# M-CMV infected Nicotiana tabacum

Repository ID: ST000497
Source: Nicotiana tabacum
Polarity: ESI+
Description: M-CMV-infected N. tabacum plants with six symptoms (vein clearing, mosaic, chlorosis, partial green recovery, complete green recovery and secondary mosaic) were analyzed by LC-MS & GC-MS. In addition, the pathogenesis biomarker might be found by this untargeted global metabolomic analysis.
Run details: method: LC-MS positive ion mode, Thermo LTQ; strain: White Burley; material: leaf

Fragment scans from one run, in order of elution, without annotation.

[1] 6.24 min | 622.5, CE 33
[283.2] 15, [586.7] 16, [604.6] 1000

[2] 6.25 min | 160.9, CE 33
[128.1] 37, [129.0] 1000, [142.0] 12, [143.0] 52, [144.0] 18

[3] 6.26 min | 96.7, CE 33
[94.8] 34, [97.0] 1000

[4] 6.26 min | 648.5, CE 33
[612.7] 17, [613.7] 16, [630.6] 1000

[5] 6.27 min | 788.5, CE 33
[497.5] 17, [508.5] 13, [533.6] 13, [601.7] 19, [603.6] 1000, [604.6] 31, [649.9] 15, [690.5] 12, [691.7] 10, [699.4] 14, [768.6] 12, [769.9] 10, [770.9] 31

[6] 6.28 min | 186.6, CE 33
[87.9] 41, [100.1] 14, [110.1] 13, [123.1] 36, [126.9] 14, [130.9] 14, [139.9] 28, [141.0] 13, [145.0] 16, [150.0] 14, [151.0] 99, [152.2] 12, [153.9] 155, [155.1] 223, [157.0] 13, [158.1] 20, [159.1] 17, [168.3] 286, [169.0] 1000, [170.0] 52, [172.2] 30, [173.0] 24

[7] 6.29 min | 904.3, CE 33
[575.6] 339, [603.6] 439, [604.7] 165, [605.7] 233, [613.7] 130, [620.1] 177, [625.6] 1000, [626.6] 404, [627.5] 122, [629.5] 243, [631.7] 172, [643.8] 159, [647.2] 125, [740.6] 144, [849.7] 133, [851.9] 219, [867.8] 545, [868.8] 282, [869.9] 301, [884.9] 404, [885.7] 636, [886.8] 285

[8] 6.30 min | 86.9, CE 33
[85.9] 52, [86.9] 1000

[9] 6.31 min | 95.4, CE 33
[66.9] 1000

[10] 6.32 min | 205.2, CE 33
[149.0] 36, [168.2] 10, [169.0] 84, [170.0] 384, [171.9] 14, [172.9] 46, [174.0] 40, [185.5] 31, [186.2] 562, [187.1] 1000, [188.1] 62

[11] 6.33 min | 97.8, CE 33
[68.9] 27, [94.9] 6, [97.9] 1000

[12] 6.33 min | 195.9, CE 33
[163.1] 100, [164.0] 1000, [167.0] 11, [177.1] 29, [178.0] 39, [178.9] 17, [181.7] 49

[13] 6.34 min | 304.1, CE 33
[111.0] 22, [199.1] 215, [270.9] 40, [272.0] 20, [285.3] 20, [286.3] 153, [286.9] 1000, [288.7] 19, [289.9] 19

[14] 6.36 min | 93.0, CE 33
[60.8] 72, [64.0] 5, [74.0] 6, [93.0] 1000

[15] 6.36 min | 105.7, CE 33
[59.8] 43, [77.0] 12, [86.9] 31, [87.9] 99, [89.0] 17, [106.0] 1000

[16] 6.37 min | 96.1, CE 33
[94.9] 892, [96.0] 1000

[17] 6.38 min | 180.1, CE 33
[104.9] 14, [123.0] 13, [132.0] 92, [132.9] 552, [134.0] 636, [135.0] 171, [136.0] 17, [137.0] 14, [146.9] 27, [147.9] 85, [151.0] 47, [152.0] 32, [153.0] 12, [161.0] 59, [162.0] 85, [163.0] 1000, [165.0] 11, [166.0] 20, [180.1] 35

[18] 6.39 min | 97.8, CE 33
[54.9] 14, [68.9] 7, [69.9] 5, [94.9] 7, [98.0] 1000

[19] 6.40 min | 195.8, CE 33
[163.9] 1000, [178.0] 11, [181.3] 11, [182.0] 35

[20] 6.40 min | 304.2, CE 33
[111.1] 19, [199.0] 181, [271.0] 19, [272.0] 20, [285.3] 16, [286.8] 1000, [289.9] 10

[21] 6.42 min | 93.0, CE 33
[60.8] 70, [73.8] 13, [91.2] 25, [92.9] 1000

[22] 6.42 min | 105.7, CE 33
[59.7] 47, [72.9] 30, [77.0] 27, [87.1] 58, [88.0] 123, [88.9] 56, [106.0] 1000

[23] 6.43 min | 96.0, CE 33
[94.8] 923, [95.9] 1000

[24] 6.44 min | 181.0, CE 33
[132.2] 40, [133.1] 623, [134.0] 1000, [135.1] 243, [136.0] 24, [148.0] 15, [148.9] 156, [152.0] 12, [153.1] 15, [161.0] 24, [162.1] 48, [163.1] 452, [164.1] 34

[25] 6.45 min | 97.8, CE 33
[69.0] 6, [70.0] 11, [98.0] 1000

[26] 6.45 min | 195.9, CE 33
[163.8] 1000, [177.1] 14, [178.1] 14, [179.1] 12, [181.7] 51

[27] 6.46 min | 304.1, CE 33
[111.0] 30, [199.2] 250, [270.9] 22, [272.0] 24, [285.1] 20, [286.3] 280, [287.0] 1000, [289.8] 11

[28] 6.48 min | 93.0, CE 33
[56.9] 7, [57.8] 13, [60.9] 30, [75.0] 28, [92.9] 1000

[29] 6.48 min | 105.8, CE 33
[59.9] 38, [73.0] 54, [77.1] 18, [77.9] 13, [86.9] 113, [87.9] 131, [88.9] 35, [105.9] 1000

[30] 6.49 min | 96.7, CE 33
[68.6] 10, [97.0] 1000

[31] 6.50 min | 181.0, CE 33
[131.9] 35, [132.9] 637, [134.0] 1000, [135.0] 199, [147.9] 13, [149.0] 109, [152.1] 13, [160.9] 32, [162.3] 98, [163.0] 416, [164.1] 46, [179.2] 10

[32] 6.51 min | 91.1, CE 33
[72.0] 28, [90.8] 1000

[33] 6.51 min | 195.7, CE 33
[163.2] 114, [163.9] 1000, [177.1] 16, [178.0] 15, [179.1] 10, [181.8] 52

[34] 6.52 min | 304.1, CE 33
[111.0] 25, [199.2] 235, [271.0] 18, [272.1] 14, [286.3] 198, [286.9] 1000

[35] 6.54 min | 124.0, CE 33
[56.9] 21, [67.8] 99, [78.9] 11, [81.0] 11, [94.8] 28, [106.0] 40, [107.0] 1000, [113.0] 10, [123.9] 596

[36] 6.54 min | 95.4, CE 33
[94.9] 1000, [95.9] 779

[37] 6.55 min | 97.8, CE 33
[69.0] 10, [97.9] 1000

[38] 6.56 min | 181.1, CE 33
[132.1] 41, [132.9] 616, [134.0] 1000, [135.0] 236, [135.9] 17, [148.0] 11, [149.0] 123, [152.0] 15, [160.9] 23, [162.0] 57, [163.0] 373, [163.9] 52

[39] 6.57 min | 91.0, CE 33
[90.0] 1000, [90.9] 189

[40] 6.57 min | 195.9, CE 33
[162.9] 41, [163.9] 1000, [177.1] 12, [178.2] 12, [181.7] 43

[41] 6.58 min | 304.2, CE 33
[111.0] 18, [199.0] 236, [271.2] 10, [272.0] 14, [285.3] 16, [286.3] 189, [287.0] 1000

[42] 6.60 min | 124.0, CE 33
[56.9] 18, [67.9] 86, [79.0] 11, [81.0] 12, [94.9] 26, [106.1] 37, [106.8] 1000, [124.0] 468

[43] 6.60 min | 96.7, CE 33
[78.9] 8, [97.0] 1000

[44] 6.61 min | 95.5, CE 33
[94.8] 1000, [95.9] 802

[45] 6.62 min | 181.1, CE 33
[131.9] 30, [133.0] 628, [134.0] 1000, [134.9] 224, [135.9] 13, [149.0] 164, [152.1] 11, [161.0] 22, [162.2] 70, [163.0] 304, [164.0] 48

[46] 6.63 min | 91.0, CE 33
[90.0] 1000, [90.9] 191

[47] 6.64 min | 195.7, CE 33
[163.9] 1000, [177.1] 21, [178.0] 19, [179.1] 11, [181.6] 44

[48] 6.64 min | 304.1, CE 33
[111.1] 17, [199.1] 186, [271.9] 10, [285.4] 23, [286.9] 1000

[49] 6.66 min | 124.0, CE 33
[56.9] 18, [67.9] 84, [80.9] 12, [94.9] 26, [105.0] 10, [106.9] 1000, [124.0] 626

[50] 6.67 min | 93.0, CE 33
[56.9] 11, [60.9] 159, [61.9] 7, [74.8] 131, [76.0] 13, [92.9] 1000

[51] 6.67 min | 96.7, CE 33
[68.9] 6, [96.9] 1000

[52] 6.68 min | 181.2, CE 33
[132.9] 585, [134.1] 1000, [135.0] 253, [135.9] 23, [148.4] 22, [149.1] 146, [160.9] 26, [162.1] 48, [163.0] 232, [164.2] 48, [181.1] 10

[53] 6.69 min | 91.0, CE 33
[61.9] 31, [90.9] 1000

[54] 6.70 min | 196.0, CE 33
[163.2] 119, [163.9] 1000, [177.1] 19, [178.0] 20, [179.1] 13, [181.6] 56

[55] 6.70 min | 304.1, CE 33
[111.0] 23, [199.2] 222, [272.1] 12, [285.5] 46, [286.4] 191, [287.0] 1000

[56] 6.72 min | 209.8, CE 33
[134.2] 25, [135.1] 30, [150.1] 10, [163.2] 18, [164.0] 59, [175.0] 12, [177.8] 1000, [181.9] 12, [191.0] 30, [192.2] 38, [193.1] 138, [195.2] 22, [195.9] 46

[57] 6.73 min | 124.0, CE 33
[56.9] 17, [67.9] 78, [80.9] 10, [94.9] 27, [105.1] 11, [106.1] 34, [106.9] 1000, [124.0] 499

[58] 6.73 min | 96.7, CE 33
[69.0] 6, [78.8] 22, [96.9] 1000

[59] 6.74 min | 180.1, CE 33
[123.0] 23, [131.8] 92, [132.9] 858, [134.0] 1000, [134.9] 220, [136.0] 12, [137.0] 12, [147.0] 55, [148.0] 24, [151.0] 59, [152.2] 22, [161.0] 90, [162.1] 153, [163.0] 869, [180.2] 26

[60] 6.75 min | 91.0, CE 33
[73.9] 31, [91.0] 1000
